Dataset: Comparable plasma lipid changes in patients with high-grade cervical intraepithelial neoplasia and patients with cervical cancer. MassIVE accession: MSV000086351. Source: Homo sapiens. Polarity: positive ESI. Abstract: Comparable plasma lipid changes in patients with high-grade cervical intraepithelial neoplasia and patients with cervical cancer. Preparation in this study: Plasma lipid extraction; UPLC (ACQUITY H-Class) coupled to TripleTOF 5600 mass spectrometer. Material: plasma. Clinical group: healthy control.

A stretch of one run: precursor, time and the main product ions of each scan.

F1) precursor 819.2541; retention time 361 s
• 819.1321:14%
• 819.1927:9%
• 819.2089:14%
• 819.2211:18%
• 819.2372:73%
• 819.2454:59%
• 819.2574:100%
• 819.2696:55%
• 819.2777:50%
• 819.2979:22%
• 819.3707:4%
• 819.4759:4%
• 819.5244:9%

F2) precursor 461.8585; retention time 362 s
• 341.0113:16%
• 429.0716:16%
• 429.0833:47%
• 445.1134:100%
• 445.1254:74%
• 445.1313:53%
• 461.8626:16%

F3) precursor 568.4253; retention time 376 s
• 476.3685:8%
• 551.4534:12%
• 568.4203:100%
• 568.4304:100%

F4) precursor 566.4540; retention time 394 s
• 128.9491:3%
• 277.9858:3%
• 297.1410:3%
• 311.1980:3%
• 349.9269:3%
• 355.3767:3%
• 371.1371:3%
• 445.9398:3%
• 446.8503:3%
• 465.2242:3%
• 504.2909:3%
• 505.9262:3%
• 508.1182:3%
• 566.4504:100%

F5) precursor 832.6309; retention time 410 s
• 281.0427:5%
• 771.0049:11%
• 771.1109:11%
• 832.6256:100%
• 832.6378:61%

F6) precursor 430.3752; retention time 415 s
• 59.0642:3%
• 102.1275:3%
• 243.0000:3%
• 243.8862:3%
• 248.1722:3%
• 269.2550:3%
• 329.0772:3%
• 430.3728:100%
• 430.3816:54%

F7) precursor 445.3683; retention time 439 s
• 59.0608:13%
• 389.3073:8%
• 427.3488:8%
• 428.3776:17%
• 428.3863:21%
• 445.3632:100%
• 445.3721:74%

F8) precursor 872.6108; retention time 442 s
• 59.0660:8%
• 776.1998:8%
• 783.3568:8%
• 785.1729:8%
• 803.5983:8%
• 810.8641:8%
• 820.6297:8%
• 872.5994:84%
• 872.6077:83%
• 872.6202:100%

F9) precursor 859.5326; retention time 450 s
• 599.4823:29%
• 599.4996:64%
• 599.5065:58%
• 599.5203:35%
• 859.5300:94%
• 859.5424:100%

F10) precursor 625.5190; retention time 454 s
• 221.0851:2%
• 543.7289:2%
• 567.4460:2%
• 573.1820:2%
• 594.2290:2%
• 595.2248:2%
• 607.4655:2%
• 625.5142:62%
• 625.5247:100%

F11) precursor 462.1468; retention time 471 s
• 341.0166:24%
• 429.0745:20%
• 429.0892:36%
• 429.0950:28%
• 429.1009:16%
• 445.0956:28%
• 445.1075:44%
• 445.1165:84%
• 445.1224:60%
• 445.1284:56%
• 445.1374:44%
• 462.1421:76%
• 462.1512:100%

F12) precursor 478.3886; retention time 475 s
• 59.0598:5%
• 88.1104:55%
• 88.1144:100%
• 88.1184:39%
• 297.2187:11%
• 478.3861:89%
• 478.3954:89%
